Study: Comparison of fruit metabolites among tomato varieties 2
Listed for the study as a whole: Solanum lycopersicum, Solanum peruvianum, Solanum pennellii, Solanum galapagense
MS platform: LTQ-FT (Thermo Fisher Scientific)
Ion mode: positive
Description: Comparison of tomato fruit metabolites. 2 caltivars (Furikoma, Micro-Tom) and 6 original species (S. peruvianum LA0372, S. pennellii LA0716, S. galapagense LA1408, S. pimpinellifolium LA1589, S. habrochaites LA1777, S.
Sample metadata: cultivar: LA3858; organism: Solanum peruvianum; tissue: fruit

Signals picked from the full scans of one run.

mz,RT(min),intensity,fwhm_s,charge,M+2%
207.159,28.25,1.0e4,24,-,-
541.281,28.29,2.7e4,96,-,-
1118.685,28.29,8.3e3,66,-,-
236.184,28.33,5.3e4,22,-,-
249.206,28.36,2.9e4,29,-,-
142.097,28.40,5.1e4,33,-,-
266.232,28.40,2.8e4,11,-,-
545.943,28.40,1.1e4,24,-,-
1102.622,28.40,3.3e3,11,-,-
1125.679,28.44,7.7e3,44,-,-
469.353,28.58,3.0e4,221,-,-
239.212,28.58,1.5e4,24,-,-
249.206,28.62,2.7e4,15,-,-
381.035,28.66,2.2e4,100,-,-
308.000,28.66,1.3e4,11,-,-
199.029,28.66,7.7e3,39,-,-
142.097,28.69,4.7e4,9,-,-
1102.661,28.69,4.4e3,26,-,-
236.114,28.73,7.2e3,70,-,-
143.118,28.77,8.1e3,20,-,-
143.060,28.77,7.9e3,31,-,-
540.619,28.77,4.6e3,15,-,-
308.000,28.84,1.5e4,28,-,-
236.178,28.84,4.7e3,24,-,-
249.206,28.87,3.1e4,15,-,-
382.029,28.87,1.4e4,43,-,-
1101.627,28.87,4.0e3,11,-,-
266.232,28.91,3.3e4,33,-,-
252.217,28.91,5.0e3,13,-,-
217.040,28.95,8.1e3,17,-,-
378.045,28.98,6.3e3,74,-,-
377.035,28.98,6.1e3,11,-,-
415.197,29.02,8.8e3,19,-,-
195.087,29.02,7.5e3,26,-,-
142.097,29.05,5.2e4,35,-,-
249.206,29.05,3.1e4,13,-,-
469.347,29.05,6.7e3,15,-,-
541.280,29.09,2.1e4,21,-,-
271.188,29.09,6.1e3,26,-,-
377.045,29.09,4.7e3,41,-,-
612.207,29.13,7.9e3,39,-,-
143.118,29.16,1.1e4,36,-,-
244.191,29.20,3.9e4,8,-,-
540.955,29.20,4.1e3,23,-,-
142.097,29.30,5.2e4,64,-,-
198.185,29.38,1.4e4,67,-,-
249.206,29.41,3.3e4,21,-,-
391.284,29.45,8.7e3,71,-,-
266.232,29.48,3.5e4,17,-,-
224.185,29.48,1.4e4,57,-,-
382.029,29.48,1.4e4,21,-,-
199.029,29.48,7.7e3,26,-,-
195.088,29.48,7.4e3,38,-,-
207.159,29.52,9.4e3,58,-,-
271.188,29.52,6.9e3,11,-,-
266.232,29.59,3.1e4,17,-,-
308.000,29.59,1.5e4,55,-,-
612.207,29.63,9.3e3,30,-,-
811.372,29.63,6.8e3,28,-,-
236.186,29.63,5.0e3,17,-,-
249.206,29.66,3.0e4,11,-,-
469.353,29.73,3.2e4,17,-,-
391.284,29.77,8.3e3,28,-,-
541.280,29.80,2.5e4,17,-,-
236.184,29.84,5.4e4,32,-,-
376.041,29.84,2.7e4,299,-,-
239.212,29.88,1.7e4,105,-,-
758.551,29.88,8.4e3,19,-,-
379.038,29.91,6.7e4,284,-,-
266.232,29.91,3.7e4,8,-,-
625.253,29.91,3.5e4,11,1,-
198.185,29.91,1.3e4,75,-,-
1120.725,29.91,1.1e4,17,-,-
1119.688,29.91,7.7e3,23,-,-
625.242,29.95,5.7e3,13,-,-
249.206,29.98,3.0e4,75,-,-
377.035,30.02,6.8e3,35,-,-
811.376,30.05,6.6e3,19,-,-
469.353,30.09,3.3e4,13,-,-
195.088,30.12,8.1e3,13,-,-
810.933,30.12,6.6e3,21,-,-
236.184,30.19,5.2e4,6,-,-
308.000,30.19,1.2e4,8,-,-
541.614,30.19,9.5e3,56,-,-
1125.680,30.30,1.1e4,16,-,-
758.541,30.30,7.3e3,30,-,-
541.281,30.33,2.3e4,28,-,-
545.943,30.36,1.2e4,22,-,-
236.177,30.36,4.6e3,35,-,-
142.097,30.39,4.8e4,28,-,-
674.367,30.39,1.2e4,8,-,-
478.292,30.39,1.0e4,22,-,-
324.207,30.39,8.3e3,37,-,-
311.994,30.39,5.1e3,20,-,-
551.351,30.42,9.3e3,37,-,-
294.264,30.49,9.8e3,26,-,-
540.938,30.49,8.8e3,22,-,-
546.278,30.52,9.9e3,40,-,-
377.909,30.52,4.4e3,11,-,-
541.281,30.56,2.6e4,17,-,-
